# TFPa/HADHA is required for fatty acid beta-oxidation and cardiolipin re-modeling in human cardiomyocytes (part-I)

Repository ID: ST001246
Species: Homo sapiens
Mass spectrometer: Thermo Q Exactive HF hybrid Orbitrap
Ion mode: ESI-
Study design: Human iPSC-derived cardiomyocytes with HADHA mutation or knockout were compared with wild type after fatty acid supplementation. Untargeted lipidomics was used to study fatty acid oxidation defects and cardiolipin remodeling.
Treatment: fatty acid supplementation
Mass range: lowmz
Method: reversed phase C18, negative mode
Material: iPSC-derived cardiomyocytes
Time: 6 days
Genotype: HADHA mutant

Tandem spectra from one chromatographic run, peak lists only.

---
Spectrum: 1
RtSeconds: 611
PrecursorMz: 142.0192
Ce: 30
data:
  94.4213: 999

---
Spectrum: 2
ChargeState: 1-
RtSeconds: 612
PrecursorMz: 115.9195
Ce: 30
data:
  89.0133: 302
  99.9249: 148
  115.9195: 999

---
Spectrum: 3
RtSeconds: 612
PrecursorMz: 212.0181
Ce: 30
data:
  92.0493: 303
  134.0271: 64
  136.0428: 232
  141.0004: 289
  146.0965: 431
  148.1121: 999
  156.0113: 231

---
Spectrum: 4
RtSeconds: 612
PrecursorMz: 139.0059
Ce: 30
data:
  86.3531: 36
  96.9589: 999
  97.4467: 33
  139.0056: 299

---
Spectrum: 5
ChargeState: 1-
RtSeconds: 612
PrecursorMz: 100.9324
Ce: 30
data:
  99.9246: 757
  100.9323: 999

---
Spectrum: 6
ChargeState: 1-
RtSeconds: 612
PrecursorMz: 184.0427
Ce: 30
data:
  76.9688: 54
  78.9846: 8
  94.9792: 32
  133.9550: 5
  164.0169: 7
  166.0321: 121
  182.0270: 31
  184.0428: 999

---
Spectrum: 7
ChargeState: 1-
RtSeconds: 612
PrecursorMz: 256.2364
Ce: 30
data:
  166.0318: 27
  184.0430: 176
  256.2365: 999

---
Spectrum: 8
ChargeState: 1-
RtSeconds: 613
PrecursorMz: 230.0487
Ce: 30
data:
  142.2239: 493
  184.0432: 999
  219.1716: 828

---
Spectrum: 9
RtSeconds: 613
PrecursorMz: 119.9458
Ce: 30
data:
  109.8989: 999

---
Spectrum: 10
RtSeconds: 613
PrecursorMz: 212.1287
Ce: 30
data:
  92.0494: 275
  134.0271: 78
  136.0426: 223
  141.0004: 315
  146.0966: 428
  148.1122: 999
  156.0113: 208

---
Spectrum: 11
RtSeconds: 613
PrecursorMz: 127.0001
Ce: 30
data:
  79.4042: 679
  84.9894: 999
  92.3035: 870

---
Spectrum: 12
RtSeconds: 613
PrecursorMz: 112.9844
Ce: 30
data:
  85.0411: 999
  86.3481: 849
  86.6477: 899
  109.1177: 883

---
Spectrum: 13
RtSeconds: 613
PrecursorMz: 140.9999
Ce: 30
data:
  71.7140: 871
  96.9529: 942
  138.7865: 999

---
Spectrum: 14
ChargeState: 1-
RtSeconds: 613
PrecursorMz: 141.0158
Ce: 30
data:
  110.1466: 840
  141.0186: 999

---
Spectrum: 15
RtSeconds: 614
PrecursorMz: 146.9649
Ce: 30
data:
  140.1143: 999

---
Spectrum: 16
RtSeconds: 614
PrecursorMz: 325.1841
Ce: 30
data:
  84.8742: 7
  92.9267: 31
  160.9755: 15
  183.0120: 19
  188.9711: 10
  247.7312: 9
  320.6732: 9
  325.1845: 999

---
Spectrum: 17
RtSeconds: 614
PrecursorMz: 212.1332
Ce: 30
data:
  92.0494: 270
  134.0266: 49
  136.0426: 206
  141.0005: 283
  146.0965: 448
  148.1122: 999
  156.0117: 215

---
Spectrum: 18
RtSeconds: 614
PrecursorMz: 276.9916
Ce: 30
data:
  84.9894: 42
  112.9845: 780
  127.0002: 999
  127.0362: 158
  141.0168: 49

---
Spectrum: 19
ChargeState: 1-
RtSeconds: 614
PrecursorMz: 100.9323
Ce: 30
data:
  99.9246: 799
  100.9120: 6
  100.9323: 999

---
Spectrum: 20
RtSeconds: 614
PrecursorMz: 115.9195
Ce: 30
data:
  78.0238: 65
  89.0133: 395
  99.9245: 149
  115.9193: 999

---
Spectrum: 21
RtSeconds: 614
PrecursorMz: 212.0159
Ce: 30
data:
  92.0493: 313
  136.0426: 238
  141.0003: 340
  146.0964: 461
  148.1122: 999
  156.0117: 211

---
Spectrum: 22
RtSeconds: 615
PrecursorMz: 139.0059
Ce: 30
data:
  72.7150: 31
  72.8054: 35
  73.1871: 36
  96.9588: 999
  139.0058: 406

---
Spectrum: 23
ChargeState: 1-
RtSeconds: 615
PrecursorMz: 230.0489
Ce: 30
data:
  154.4346: 253
  184.0434: 999
  217.5547: 441
  217.5756: 562
  226.1382: 317

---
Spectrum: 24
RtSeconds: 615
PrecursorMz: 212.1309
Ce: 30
data:
  92.0493: 298
  136.0427: 202
  141.0004: 278
  146.0964: 455
  148.1121: 999
  156.0114: 220

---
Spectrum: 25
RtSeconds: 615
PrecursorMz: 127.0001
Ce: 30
data:
  119.7304: 999

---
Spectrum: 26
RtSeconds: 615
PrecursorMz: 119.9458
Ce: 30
data:
  78.0602: 999
  116.8299: 807

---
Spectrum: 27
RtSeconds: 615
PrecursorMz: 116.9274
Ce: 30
data:
  90.0082: 23
  99.9246: 248
  116.9270: 999

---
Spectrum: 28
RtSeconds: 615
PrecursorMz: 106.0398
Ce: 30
data:
  90.0086: 44
  98.0539: 36
  106.0398: 999

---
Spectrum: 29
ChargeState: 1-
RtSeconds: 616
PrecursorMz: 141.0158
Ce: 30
data:
  71.0319: 903
  75.0899: 696
  75.0945: 999
  77.0516: 714
  77.1019: 942
  82.0245: 826
  84.0267: 791
  85.9892: 766
  87.9599: 684
  88.9106: 878
  112.1424: 812
  125.8644: 851
  128.9751: 795
  129.9727: 944

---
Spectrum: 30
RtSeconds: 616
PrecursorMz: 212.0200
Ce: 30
data:
  92.0494: 279
  134.0270: 63
  136.0428: 200
  141.0004: 287
  146.0965: 451
  148.1122: 999
  156.0119: 190

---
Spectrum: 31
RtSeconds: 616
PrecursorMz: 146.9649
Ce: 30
data:
  70.9922: 999
  126.9706: 949

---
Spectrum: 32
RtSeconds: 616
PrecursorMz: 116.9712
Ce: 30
data:
  77.1089: 42
  90.0084: 182
  99.9245: 999

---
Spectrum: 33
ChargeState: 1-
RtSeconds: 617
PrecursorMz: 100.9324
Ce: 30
data:
  99.9246: 740
  100.9323: 999

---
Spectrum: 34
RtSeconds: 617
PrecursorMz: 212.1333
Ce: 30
data:
  92.0493: 269
  136.0427: 187
  141.0005: 281
  146.0965: 421
  148.1122: 999
  156.0117: 192

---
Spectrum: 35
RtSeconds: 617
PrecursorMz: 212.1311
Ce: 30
data:
  92.0493: 267
  136.0427: 220
  141.0005: 301
  146.0964: 415
  148.1122: 999
  156.0115: 172

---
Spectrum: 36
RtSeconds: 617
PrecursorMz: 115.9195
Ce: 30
data:
  89.0132: 262
  95.1336: 45
  99.9245: 209
  115.9195: 999

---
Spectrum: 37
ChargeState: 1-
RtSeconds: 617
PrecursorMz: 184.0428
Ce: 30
data:
  76.9687: 53
  78.9846: 5
  94.9794: 30
  157.0514: 5
  166.0322: 164
  182.0269: 20
  184.0428: 999

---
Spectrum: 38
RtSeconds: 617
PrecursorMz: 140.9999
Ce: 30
data:
  109.5372: 999
  118.7378: 965

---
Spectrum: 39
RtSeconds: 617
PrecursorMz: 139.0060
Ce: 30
data:
  80.0306: 36
  96.9588: 999
  110.8455: 35
  139.0061: 377

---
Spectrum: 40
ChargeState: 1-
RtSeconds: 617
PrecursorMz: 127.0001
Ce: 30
data:
  84.9891: 999
  103.0643: 846
  118.9894: 931
